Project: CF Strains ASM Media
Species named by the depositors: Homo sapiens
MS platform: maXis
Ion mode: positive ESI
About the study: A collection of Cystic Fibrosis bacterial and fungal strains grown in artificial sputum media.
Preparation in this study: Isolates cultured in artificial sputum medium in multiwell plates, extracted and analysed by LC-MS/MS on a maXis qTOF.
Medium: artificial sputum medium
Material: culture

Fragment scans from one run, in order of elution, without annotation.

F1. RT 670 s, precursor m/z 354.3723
15-100%	88.073 / 270.283 / 354.373
0-15%	117.963 / 121.108 / 126.125 / 130.125 / 185.080 / 284.303 / 316.102

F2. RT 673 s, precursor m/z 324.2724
15-100%	112.020 / 324.272
0-15%	100.021 / 114.024 / 156.068 / 172.043 / 182.098 / 210.124 / 282.312 / 306.211

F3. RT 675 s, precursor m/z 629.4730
15-100%	314.276 / 317.210 / 318.220 / 373.236 / 629.475
0-15%	223.062 / 317.241 / 373.287 / 374.230 / 572.517

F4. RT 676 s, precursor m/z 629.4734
15-100%	99.085 / 317.212 / 373.233 / 627.321 / 629.477
0-15%	158.962 / 266.995 / 268.963 / 397.371 / 570.488

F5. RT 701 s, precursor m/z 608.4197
15-100%	95.099 / 278.193 / 608.416
0-15%	108.024 / 359.061 / 501.337 / 569.444 / 588.437 / 597.382 / 606.257

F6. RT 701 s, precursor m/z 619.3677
15-100%	206.033 / 277.139 / 352.974 / 365.216 / 540.005 / 551.435 / 558.016 / 579.450 / 617.449 / 619.364

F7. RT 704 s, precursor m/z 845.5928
15-100%	258.148 / 260.165 / 261.168
0-15%	192.909 / 256.307 / 259.154 / 262.174 / 579.458 / 608.404 / 708.457

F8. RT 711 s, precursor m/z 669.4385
15-100%	669.438
0-15%	87.044 / 123.120 / 131.036 / 184.891 / 205.106 / 265.260 / 429.305 / 586.427 / 666.604

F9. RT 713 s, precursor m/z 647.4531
15-100%	133.099 / 175.143 / 264.269 / 535.332 / 577.502 / 591.396 / 592.396 / 608.418 / 644.481
0-15%	609.434

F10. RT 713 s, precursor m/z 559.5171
15-100%	115.075 / 155.027 / 264.274 / 309.178 / 423.361 / 457.277 / 515.314 / 521.315 / 557.589 / 559.516

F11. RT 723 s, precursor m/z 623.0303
15-100%	195.138 / 453.043 / 475.995 / 540.005 / 541.007 / 591.363 / 619.366 / 620.374 / 620.442 / 623.039

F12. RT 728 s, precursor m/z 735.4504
15-100%	179.115 / 184.074 / 185.075 / 260.198 / 288.194 / 619.525 / 735.450
0-15%	77.039 / 224.180 / 229.140

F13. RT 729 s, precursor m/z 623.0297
15-100%	229.145 / 245.231 / 273.195 / 305.241 / 503.301 / 541.005 / 619.370 / 620.365 / 621.203 / 623.032

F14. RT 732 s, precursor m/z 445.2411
15-100%	80.946 / 111.038 / 113.058 / 197.129 / 254.075 / 386.182 / 399.229 / 404.408 / 443.297 / 445.237

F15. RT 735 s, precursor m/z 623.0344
15-100%	129.987 / 246.146 / 288.927 / 297.851 / 455.991 / 477.989 / 540.005 / 619.354 / 620.371 / 623.031

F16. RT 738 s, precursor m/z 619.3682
15-100%	89.860 / 117.088 / 244.177 / 338.343 / 360.272 / 503.475 / 540.014 / 558.029 / 617.463 / 619.366

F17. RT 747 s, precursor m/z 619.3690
15-100%	56.960 / 253.862 / 264.264 / 266.287 / 337.090 / 497.409 / 511.265 / 617.409 / 617.452 / 619.368

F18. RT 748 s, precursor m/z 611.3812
15-100%	221.081 / 239.096 / 282.058 / 299.055 / 300.063 / 301.056 / 355.070 / 356.067 / 357.073 / 609.341

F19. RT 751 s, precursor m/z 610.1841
15-100%	147.065 / 221.082 / 239.097 / 281.053 / 299.061 / 355.069 / 356.068 / 357.066 / 415.034 / 418.997

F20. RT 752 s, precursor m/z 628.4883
15-100%	560.502 / 561.503
0-15%	216.274 / 226.056 / 242.288 / 286.166 / 366.349 / 469.044 / 560.617 / 562.502

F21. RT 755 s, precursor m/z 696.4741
15-100%	560.501 / 561.504 / 562.511
0-15%	87.044 / 101.059 / 103.037 / 311.294 / 536.889 / 693.448 / 693.558

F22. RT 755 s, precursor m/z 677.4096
15-100%	255.239 / 432.949 / 560.504 / 635.884 / 675.654 / 677.404
0-15%	85.104 / 561.588 / 578.516 / 675.510

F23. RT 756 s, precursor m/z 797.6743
15-100%	260.165 / 261.165 / 264.273 / 560.505 / 561.502
0-15%	131.032 / 175.136 / 211.171 / 562.520 / 794.500

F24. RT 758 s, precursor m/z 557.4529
15-100%	97.096 / 162.138 / 197.051 / 301.210 / 302.220 / 342.241 / 399.238 / 432.346 / 528.644 / 554.502

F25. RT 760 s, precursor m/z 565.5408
15-100%	252.268 / 264.267 / 265.274 / 282.279 / 310.311
0-15%	253.271 / 262.256 / 283.280 / 562.336 / 563.382

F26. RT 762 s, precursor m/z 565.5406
15-100%	236.241 / 252.270 / 262.255 / 264.268 / 264.322 / 265.270 / 282.279 / 283.278 / 310.312
0-15%	448.002

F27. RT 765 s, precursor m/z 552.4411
15-100%	288.197 / 289.199 / 550.630
0-15%	113.130 / 133.088 / 153.115 / 242.289 / 297.306 / 317.224 / 530.350

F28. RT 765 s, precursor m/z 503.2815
15-100%	399.234 / 503.281
0-15%	140.047 / 249.247 / 280.998 / 329.123 / 445.225 / 458.278 / 501.266 / 501.384

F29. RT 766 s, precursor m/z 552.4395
15-100%	288.196 / 289.199 / 550.630
0-15%	87.042 / 89.065 / 290.205 / 313.179 / 385.198 / 489.316 / 552.434

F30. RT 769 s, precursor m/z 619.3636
15-100%	214.978 / 331.951 / 474.376 / 539.994 / 558.019 / 560.505 / 573.377 / 579.336 / 617.405 / 619.363

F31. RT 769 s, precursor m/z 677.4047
15-100%	439.203 / 495.264 / 496.270 / 537.397 / 538.391 / 551.324 / 607.389 / 608.396 / 663.459 / 677.408

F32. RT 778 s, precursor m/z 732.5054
15-100%	686.439 / 687.441 / 687.523 / 688.445 / 689.438
0-15%	184.073 / 551.323 / 647.414 / 688.543 / 729.492

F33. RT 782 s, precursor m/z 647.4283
15-100%	252.268 / 264.268 / 265.274 / 282.277 / 647.432
0-15%	237.930 / 282.297 / 331.207 / 608.981 / 611.387

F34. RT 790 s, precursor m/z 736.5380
15-100%	184.074
0-15%	104.113 / 109.117 / 177.172 / 185.077 / 244.161 / 592.536 / 599.510 / 663.419 / 734.568

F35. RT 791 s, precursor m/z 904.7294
15-100%	242.283 / 243.289 / 244.166 / 247.167 / 663.454 / 904.737
0-15%	124.085 / 607.384 / 608.402 / 837.684

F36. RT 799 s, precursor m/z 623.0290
15-100%	475.994 / 477.993 / 540.002 / 558.011 / 623.029
0-15%	289.941 / 309.951 / 331.950 / 357.747 / 393.967

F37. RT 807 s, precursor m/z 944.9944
15-100%	134.949 / 201.120 / 342.906 / 433.341 / 434.986 / 661.822 / 669.376 / 766.008 / 810.897 / 944.987

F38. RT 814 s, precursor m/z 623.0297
15-100%	290.931 / 413.976 / 415.976 / 455.985 / 475.991 / 477.989 / 540.003 / 558.013 / 623.031
0-15%	247.936

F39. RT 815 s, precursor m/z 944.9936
15-100%	297.250 / 311.180 / 438.055 / 443.154 / 469.241 / 622.042 / 772.857 / 798.217 / 941.059 / 944.990

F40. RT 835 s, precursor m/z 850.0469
15-100%	624.913 / 807.996
0-15%	233.152 / 410.346 / 581.422 / 586.879 / 644.756 / 692.061 / 716.831 / 809.009
